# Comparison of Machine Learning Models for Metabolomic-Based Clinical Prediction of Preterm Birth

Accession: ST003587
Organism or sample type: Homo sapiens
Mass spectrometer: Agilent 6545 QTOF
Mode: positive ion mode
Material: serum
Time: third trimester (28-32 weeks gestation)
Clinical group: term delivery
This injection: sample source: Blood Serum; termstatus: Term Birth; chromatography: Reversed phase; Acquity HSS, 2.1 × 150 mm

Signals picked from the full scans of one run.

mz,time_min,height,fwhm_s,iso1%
168.099,3.62,1.7e3,4,-
132.102,3.62,1.6e3,4,-
211.057,3.62,1.1e3,3,-
154.084,3.63,1.5e3,4,-
259.078,3.63,1.4e3,3,-
239.088,3.63,2.4e3,5,17
275.135,3.63,1.7e3,9,-
208.094,3.63,1.3e3,4,-
515.282,3.63,1.2e3,3,20
194.081,3.63,1.1e3,13,-
226.074,3.63,7.9e2,4,-
374.202,3.63,7.7e2,3,-
212.090,3.64,8.4e2,12,-
222.079,3.64,7.9e2,10,-
189.123,3.64,3.4e3,3,9
244.154,3.65,1.1e3,3,-
467.176,3.65,1.0e3,3,-
437.223,3.65,1.0e3,3,-
185.104,3.66,8.9e2,5,-
208.133,3.66,2.2e3,4,-
171.099,3.66,1.6e3,4,-
90.976,3.66,8.0e2,15,-
167.072,3.66,7.2e2,4,-
413.214,3.67,2.6e3,6,-
96.080,3.67,2.4e3,3,-
153.578,3.67,2.2e3,3,-
76.523,3.67,1.9e3,4,-
125.535,3.67,1.4e3,4,-
239.070,3.67,8.3e2,3,-
106.041,3.67,8.1e2,3,-
379.192,3.67,2.8e3,3,15
311.126,3.67,1.9e3,3,17
214.015,3.67,1.1e3,2,-
97.538,3.67,9.7e2,4,-
102.091,3.68,4.6e3,5,-
117.549,3.68,3.4e3,4,-
133.065,3.68,2.7e3,2,-
234.109,3.68,2.0e3,4,-
124.006,3.68,1.2e3,4,-
122.546,3.68,1.0e3,4,-
